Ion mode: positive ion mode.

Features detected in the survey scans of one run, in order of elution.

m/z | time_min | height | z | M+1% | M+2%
174.961 | 17.91 | 2.6e1 | - | - | -
163.994 | 17.91 | 2.1e1 | - | - | -
204.972 | 17.91 | 1.4e1 | - | - | -
443.761 | 17.92 | 9.3e0 | - | - | -
359.815 | 17.93 | 1.3e1 | - | - | -
328.899 | 17.93 | 1.1e1 | - | - | -
110.965 | 17.93 | 9.4e0 | - | - | -
145.936 | 17.94 | 4.2e1 | - | - | -
299.902 | 17.94 | 3.6e1 | - | - | -
262.865 | 17.94 | 3.3e1 | - | - | -
494.818 | 17.94 | 3.3e1 | - | - | -
117.939 | 17.94 | 3.0e1 | - | - | -
199.993 | 17.94 | 2.7e1 | - | - | -
176.978 | 17.94 | 1.7e1 | - | - | -
129.955 | 17.94 | 1.5e1 | - | - | -
178.993 | 17.94 | 1.3e1 | - | - | -
155.993 | 17.95 | 2.5e1 | - | - | -
109.022 | 17.95 | 2.2e1 | - | - | -
451.798 | 17.95 | 1.8e1 | - | - | -
201.003 | 17.95 | 1.8e1 | - | - | -
122.970 | 17.95 | 9.3e0 | - | - | -
143.964 | 17.96 | 2.8e1 | - | - | -
127.968 | 17.96 | 1.4e1 | - | - | -
263.874 | 17.97 | 3.2e1 | - | - | -
102.020 | 17.97 | 1.1e1 | - | - | -
110.522 | 17.98 | 3.4e1 | - | - | -
318.802 | 17.98 | 2.1e1 | - | - | -
103.959 | 17.98 | 1.2e1 | - | - | -
236.937 | 17.98 | 1.2e1 | - | - | -
412.766 | 17.98 | 9.1e0 | - | - | -
259.894 | 17.99 | 4.9e1 | - | - | -
512.824 | 17.99 | 3.8e1 | - | - | -
160.976 | 17.99 | 1.8e1 | - | - | -
146.975 | 17.99 | 1.6e1 | - | - | -
145.934 | 17.99 | 4.4e1 | - | - | -
304.895 | 17.99 | 4.1e1 | - | - | -
115.971 | 17.99 | 3.9e1 | - | - | -
494.828 | 17.99 | 3.0e1 | - | - | -
109.024 | 17.99 | 1.7e1 | - | - | -
148.471 | 17.99 | 1.1e1 | - | - | -
407.800 | 18.00 | 1.4e1 | - | - | -
273.898 | 18.00 | 9.1e0 | - | - | -
409.788 | 18.01 | 1.9e1 | - | - | -
130.013 | 18.01 | 1.7e1 | - | - | -
187.965 | 18.01 | 1.3e1 | - | - | -
129.959 | 18.02 | 1.9e1 | - | - | -
295.891 | 18.02 | 1.5e1 | - | - | -
398.769 | 18.02 | 1.3e1 | - | - | -
208.422 | 18.02 | 1.2e1 | - | - | -
334.791 | 18.02 | 1.0e1 | - | - | -
598.670 | 18.02 | 1.0e1 | - | - | -
243.896 | 18.02 | 9.7e0 | - | - | -
117.942 | 18.03 | 3.4e1 | - | - | -
131.976 | 18.03 | 2.6e1 | - | - | -
137.989 | 18.03 | 1.5e1 | - | - | -
136.463 | 18.03 | 1.0e1 | - | - | -
112.019 | 18.04 | 3.2e1 | - | - | -
127.460 | 18.04 | 1.5e1 | - | - | -
273.891 | 18.04 | 1.0e1 | - | - | -
153.002 | 18.05 | 1.4e1 | - | - | -
406.794 | 18.05 | 2.3e1 | - | - | -
125.473 | 18.05 | 1.1e1 | - | - | -
144.990 | 18.06 | 1.7e1 | - | - | -
361.801 | 18.06 | 1.6e1 | - | - | -
364.800 | 18.06 | 1.1e1 | - | - | -
140.956 | 18.07 | 1.6e1 | - | - | -
494.815 | 18.07 | 1.4e1 | - | - | -
406.796 | 18.08 | 2.5e1 | - | - | -
146.977 | 18.08 | 1.6e1 | - | - | -
289.893 | 18.08 | 1.0e1 | - | - | -
455.778 | 18.08 | 8.3e0 | - | - | -
178.996 | 18.08 | 8.1e0 | - | - | -
217.871 | 18.09 | 1.7e1 | - | - | -
180.994 | 18.10 | 1.2e1 | - | - | -
176.975 | 18.10 | 1.1e1 | - | - | -
509.722 | 18.10 | 2.4e1 | - | - | -
512.830 | 18.10 | 2.0e1 | - | - | -
131.932 | 18.10 | 1.1e1 | - | - | -
480.726 | 18.11 | 3.0e1 | - | - | -
261.881 | 18.11 | 1.6e1 | - | - | -
201.002 | 18.11 | 1.5e1 | - | - | -
185.927 | 18.11 | 1.4e1 | - | - | -
414.759 | 18.11 | 1.3e1 | - | - | -
141.005 | 18.12 | 1.5e1 | - | - | -
276.898 | 18.13 | 3.2e1 | - | - | -
117.939 | 18.13 | 2.6e1 | - | - | -
131.974 | 18.14 | 1.9e1 | - | - | -
299.912 | 18.14 | 1.8e1 | - | - | -
552.653 | 18.14 | 9.1e0 | - | - | -
464.719 | 18.14 | 8.1e0 | - | - | -
288.897 | 18.15 | 1.5e1 | - | - | -
213.885 | 18.15 | 1.2e1 | - | - | -
301.882 | 18.15 | 1.2e1 | - | - | -
184.993 | 18.16 | 1.7e1 | - | - | -
110.524 | 18.16 | 1.1e1 | - | - | -
303.888 | 18.16 | 3.4e1 | - | - | -
218.865 | 18.16 | 1.3e1 | - | - | -
144.981 | 18.16 | 1.2e1 | - | - | -
334.794 | 18.16 | 1.1e1 | - | - | -
293.853 | 18.16 | 9.1e0 | - | - | -
262.862 | 18.17 | 1.6e1 | - | - | -
263.873 | 18.18 | 4.3e1 | - | - | -
217.868 | 18.18 | 1.3e1 | - | - | -
363.793 | 18.19 | 5.0e1 | - | - | -
238.373 | 18.19 | 1.4e1 | - | - | -
158.009 | 18.19 | 1.2e1 | - | - | -
318.804 | 18.20 | 3.4e1 | - | - | -
453.783 | 18.20 | 2.8e1 | - | - | -
509.726 | 18.20 | 1.9e1 | - | - | -
129.966 | 18.20 | 1.4e1 | - | - | -
108.962 | 18.20 | 1.3e1 | - | - | -
169.981 | 18.21 | 1.4e1 | - | - | -
260.879 | 18.21 | 1.3e1 | - | - | -
597.661 | 18.21 | 1.2e1 | - | - | -
124.963 | 18.21 | 1.2e1 | - | - | -
140.961 | 18.22 | 2.1e1 | - | - | -
126.973 | 18.23 | 1.7e1 | - | - | -
259.893 | 18.25 | 3.3e1 | - | - | -
453.794 | 18.25 | 2.2e1 | - | - | -
149.958 | 18.25 | 1.6e1 | - | - | -
247.873 | 18.26 | 1.8e1 | - | - | -
118.945 | 18.27 | 1.8e1 | - | - | -
110.521 | 18.27 | 1.0e1 | - | - | -
145.935 | 18.28 | 4.4e1 | - | - | -
184.993 | 18.28 | 1.5e1 | - | - | -
163.947 | 18.29 | 1.2e1 | - | - | -
160.976 | 18.29 | 9.1e0 | - | - | -
112.016 | 18.30 | 1.3e1 | - | - | -
146.938 | 18.30 | 1.0e1 | - | - | -
241.889 | 18.31 | 2.6e1 | - | - | -
408.792 | 18.32 | 3.4e1 | - | - | -
263.870 | 18.32 | 3.1e1 | - | - | -
135.952 | 18.32 | 1.1e1 | - | - | -
145.962 | 18.32 | 1.8e1 | - | - | -
140.961 | 18.33 | 1.6e1 | - | - | -
171.998 | 18.34 | 9.5e0 | - | - | -
287.896 | 18.35 | 3.5e1 | - | - | -
305.903 | 18.35 | 1.2e1 | - | - | -
129.957 | 18.35 | 1.1e1 | - | - | -
156.975 | 18.36 | 1.2e1 | - | - | -
262.868 | 18.36 | 1.2e1 | - | - | -
363.797 | 18.38 | 1.8e1 | - | - | -
244.879 | 18.38 | 1.2e1 | - | - | -
247.877 | 18.38 | 1.0e1 | - | - | -
291.870 | 18.39 | 1.1e1 | - | - | -
143.965 | 18.41 | 5.0e1 | - | - | -
131.934 | 18.41 | 1.1e1 | - | - | -
235.872 | 18.43 | 1.4e1 | - | - | -
145.934 | 18.43 | 3.5e1 | - | - | -
158.010 | 18.43 | 1.2e1 | - | - | -
217.863 | 18.43 | 1.0e1 | - | - | -
112.961 | 18.44 | 2.0e1 | - | - | -
408.793 | 18.45 | 2.3e1 | - | - | -
193.926 | 18.45 | 1.4e1 | - | - | -
154.976 | 18.46 | 2.8e1 | - | - | -
163.946 | 18.46 | 1.3e1 | - | - | -
139.970 | 18.47 | 4.4e1 | - | - | -
135.950 | 18.47 | 1.9e1 | - | - | -
146.942 | 18.47 | 1.8e1 | - | - | -
275.891 | 18.47 | 1.1e1 | - | - | -
256.898 | 18.49 | 1.4e1 | - | - | -
126.975 | 18.49 | 1.0e1 | - | - | -
235.877 | 18.50 | 1.4e1 | - | - | -
247.876 | 18.50 | 1.0e1 | - | - | -
258.893 | 18.51 | 4.8e1 | - | - | -
244.877 | 18.53 | 1.0e1 | - | - | -
139.967 | 18.54 | 4.0e1 | - | - | -
112.960 | 18.54 | 1.7e1 | - | - | -
145.956 | 18.54 | 2.3e1 | - | - | -
100.933 | 18.54 | 2.2e1 | - | - | -
318.811 | 18.54 | 8.4e0 | - | - | -
408.799 | 18.55 | 2.1e1 | - | - | -
111.025 | 18.55 | 1.0e1 | - | - | -
246.864 | 18.56 | 3.6e1 | - | - | -
158.006 | 18.56 | 1.4e1 | - | - | -
303.896 | 18.57 | 1.0e1 | - | - | -
154.999 | 18.57 | 8.8e0 | - | - | -
145.938 | 18.59 | 4.7e1 | - | - | -
262.867 | 18.60 | 1.3e1 | - | - | -
139.028 | 18.62 | 1.0e1 | - | - | -
186.963 | 18.63 | 3.8e1 | 1 | 18 | -
112.957 | 18.64 | 1.0e1 | - | - | -
512.835 | 18.64 | 9.0e0 | - | - | -
143.961 | 18.65 | 3.6e1 | - | - | -
154.975 | 18.65 | 1.5e1 | - | - | -
111.971 | 18.65 | 1.2e1 | - | - | -
101.971 | 18.65 | 8.8e0 | - | - | -
453.796 | 18.66 | 9.1e0 | - | - | -
111.029 | 18.67 | 1.1e1 | - | - | -
146.941 | 18.68 | 2.4e1 | - | - | -
114.966 | 18.68 | 2.2e1 | - | - | -
100.936 | 18.69 | 2.1e1 | - | - | -
163.943 | 18.69 | 2.0e1 | - | - | -
112.962 | 18.70 | 1.0e1 | - | - | -
258.894 | 18.71 | 3.9e1 | - | - | -
235.875 | 18.73 | 1.2e1 | - | - | -
137.966 | 18.73 | 1.1e1 | - | - | -
246.872 | 18.75 | 3.0e1 | - | - | -
107.954 | 18.75 | 2.0e1 | - | - | -
117.939 | 18.76 | 4.0e1 | - | - | -
246.866 | 18.76 | 1.9e1 | - | - | -
159.973 | 18.76 | 2.1e1 | - | - | -
453.786 | 18.78 | 9.1e0 | - | - | -
146.942 | 18.81 | 3.0e1 | - | - | -
112.959 | 18.81 | 8.2e0 | - | - | -
156.972 | 18.82 | 9.1e0 | - | - | -
163.947 | 18.83 | 1.9e1 | - | - | -
241.892 | 18.85 | 1.3e1 | - | - | -
145.933 | 18.87 | 4.3e1 | - | - | -
186.960 | 18.88 | 3.2e1 | - | - | -
263.872 | 18.88 | 1.9e1 | - | - | -
262.864 | 18.88 | 1.2e1 | - | - | -
142.962 | 18.90 | 2.3e1 | - | - | -
287.893 | 18.90 | 9.1e0 | - | - | -
112.962 | 18.90 | 8.4e0 | - | - | -
408.794 | 18.91 | 1.9e1 | - | - | -
158.011 | 18.92 | 1.2e1 | - | - | -
163.951 | 18.92 | 1.6e1 | - | - | -
258.891 | 18.93 | 2.4e1 | - | - | -
142.967 | 18.94 | 2.4e1 | - | - | -
184.986 | 18.95 | 1.0e1 | - | - | -
140.966 | 18.95 | 9.1e0 | - | - | -
107.956 | 18.96 | 2.3e1 | - | - | -
143.967 | 18.98 | 3.5e1 | - | - | -
117.939 | 18.98 | 4.6e1 | - | - | -
100.935 | 19.00 | 1.9e1 | - | - | -
146.944 | 19.05 | 2.3e1 | - | - | -
139.970 | 19.05 | 2.1e1 | - | - | -
143.963 | 19.07 | 3.2e1 | - | - | -
146.940 | 19.07 | 2.9e1 | - | - | -
262.866 | 19.07 | 1.4e1 | - | - | -
163.944 | 19.09 | 1.8e1 | - | - | -
112.964 | 19.09 | 9.8e0 | - | - | -
154.974 | 19.13 | 1.0e1 | - | - | -
235.871 | 19.13 | 9.1e0 | - | - | -
142.964 | 19.17 | 1.9e1 | - | - | -
112.961 | 19.17 | 9.1e0 | - | - | -
163.941 | 19.19 | 1.7e1 | - | - | -
159.971 | 19.20 | 1.4e1 | - | - | -
107.955 | 19.20 | 2.2e1 | - | - | -
100.938 | 19.21 | 2.2e1 | - | - | -
241.883 | 19.23 | 9.1e0 | - | - | -
186.962 | 19.25 | 2.8e1 | - | - | -
117.937 | 19.26 | 3.8e1 | - | - | -
142.968 | 19.26 | 1.4e1 | - | - | -
258.894 | 19.26 | 1.3e1 | - | - | -
156.972 | 19.27 | 9.1e0 | - | - | -
158.000 | 19.29 | 9.1e0 | - | - | -
287.895 | 19.29 | 8.1e0 | - | - | -
235.871 | 19.31 | 1.0e1 | - | - | -
135.950 | 19.32 | 3.6e1 | - | - | -
139.971 | 19.33 | 1.4e1 | - | - | -
149.953 | 19.33 | 8.1e0 | - | - | -
263.869 | 19.35 | 1.4e1 | - | - | -
195.917 | 19.35 | 1.4e1 | - | - | -
146.942 | 19.36 | 2.5e1 | - | - | -
142.970 | 19.36 | 1.9e1 | - | - | -
258.891 | 19.36 | 1.8e1 | - | - | -
186.967 | 19.37 | 1.8e1 | - | - | -
100.938 | 19.43 | 1.3e1 | - | - | -
